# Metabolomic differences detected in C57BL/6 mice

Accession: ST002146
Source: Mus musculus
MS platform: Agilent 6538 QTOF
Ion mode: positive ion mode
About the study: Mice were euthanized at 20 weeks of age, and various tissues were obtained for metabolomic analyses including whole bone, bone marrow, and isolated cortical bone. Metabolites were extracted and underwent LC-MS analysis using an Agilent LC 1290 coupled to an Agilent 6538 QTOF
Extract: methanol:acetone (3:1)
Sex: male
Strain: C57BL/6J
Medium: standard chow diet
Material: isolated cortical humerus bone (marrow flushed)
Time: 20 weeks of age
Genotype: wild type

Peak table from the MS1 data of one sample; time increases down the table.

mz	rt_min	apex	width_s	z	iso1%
665.296	8.13	4.2e3	5	2	63
690.284	8.13	2.4e3	5	-	-
657.318	8.15	2.2e3	4	-	-
245.095	8.15	1.4e3	52	-	-
391.167	8.18	2.3e3	15	-	-
510.187	8.18	2.3e3	10	-	-
186.100	8.20	2.8e3	31	-	-
114.955	8.22	4.8e3	210	-	-
232.886	8.22	1.5e3	94	-	-
230.884	8.24	7.0e3	104	-	-
574.124	8.24	3.0e3	26	-	-
197.133	8.24	2.2e3	26	-	-
513.271	8.29	5.1e3	11	3	54
200.034	8.29	2.0e3	41	-	-
184.070	8.29	1.7e3	14	-	-
116.970	8.31	1.5e3	14	-	-
128.956	8.34	2.4e3	25	-	-
220.875	8.34	1.7e3	15	-	-
254.866	8.34	1.6e3	18	-	-
149.935	8.36	1.7e3	38	-	-
172.861	8.40	1.6e3	15	-	-
110.941	8.43	4.4e3	131	-	-
112.046	8.43	3.5e3	45	-	-
184.883	8.43	1.8e3	60	-	-
137.106	8.45	6.2e3	75	-	-
527.951	8.45	3.2e3	8	3	104
130.998	8.47	1.7e3	45	-	-
263.109	8.49	1.7e3	18	-	-
651.278	8.52	1.8e3	5	-	-
172.856	8.52	1.7e3	11	-	-
217.103	8.54	3.7e3	40	-	-
166.128	8.54	3.1e3	45	-	-
231.905	8.54	2.9e3	25	-	-
198.121	8.54	2.6e3	37	-	-
305.148	8.54	2.0e3	29	-	-
178.103	8.54	1.5e3	65	-	-
121.964	8.56	1.4e3	34	-	-
193.928	8.61	2.6e3	23	-	-
197.891	8.61	1.9e3	41	-	-
116.970	8.61	1.6e3	18	-	-
171.091	8.61	1.6e3	8	-	-
542.627	8.63	3.4e3	8	3	109
157.075	8.63	1.6e3	54	-	-
139.121	8.65	2.4e3	15	-	-
295.147	8.65	1.5e3	40	-	-
244.072	8.68	2.2e3	26	-	-
158.946	8.68	1.4e3	18	-	-
214.136	8.70	2.0e3	65	-	-
114.088	8.72	1.8e3	20	-	-
113.961	8.74	1.1e4	277	-	-
242.131	8.74	2.0e3	8	-	-
226.158	8.77	1.5e3	11	-	-
217.103	8.79	3.4e3	10	-	-
231.905	8.79	3.2e3	34	-	-
557.299	8.79	3.2e3	7	-	-
161.101	8.79	1.8e3	8	-	-
557.636	8.79	1.6e3	8	-	-
134.891	8.81	3.1e3	29	-	-
150.933	8.81	1.4e3	20	-	-
140.915	8.83	1.9e3	61	-	-
120.964	8.86	6.0e3	60	-	-
231.900	8.86	2.8e3	11	-	-
213.886	8.86	1.8e3	35	-	-
133.076	8.86	1.6e3	34	-	-
147.087	8.90	5.4e3	195	-	-
197.886	8.90	1.6e3	14	-	-
175.915	8.95	2.8e3	117	-	-
571.976	8.97	2.1e3	8	-	-
161.106	8.97	1.8e3	7	-	-
128.956	8.99	2.4e3	14	-	-
262.918	9.06	1.5e3	12	-	-
111.940	9.08	4.1e3	34	-	-
139.104	9.08	2.7e3	18	-	-
186.105	9.08	2.6e3	108	-	-
248.893	9.08	2.0e3	61	-	-
172.856	9.08	1.6e3	49	-	-
288.918	9.11	1.5e3	15	-	-
301.146	9.11	1.5e3	16	-	-
112.954	9.13	7.9e3	102	-	-
586.649	9.13	2.9e3	7	3	69
213.886	9.13	1.5e3	8	-	-
113.105	9.13	1.4e3	15	-	-
364.867	9.15	1.5e3	20	-	-
148.110	9.18	2.3e3	40	-	-
213.881	9.20	1.7e3	8	-	-
198.121	9.20	1.5e3	18	-	-
281.092	9.24	9.3e3	8	-	-
135.919	9.24	9.3e3	8	-	-
296.062	9.24	9.1e3	8	-	-
166.061	9.24	8.1e3	10	-	-
605.173	9.24	7.0e3	5	-	-
342.058	9.24	6.4e3	8	1	18
359.045	9.24	5.4e3	11	-	-
128.960	9.24	4.5e3	12	-	-
622.162	9.24	4.4e3	7	-	-
237.987	9.24	3.1e3	7	-	-
323.127	9.24	2.8e3	15	-	-
174.874	9.24	2.4e3	56	-	-
282.090	9.24	2.3e3	7	-	-
348.072	9.24	2.2e3	8	-	-
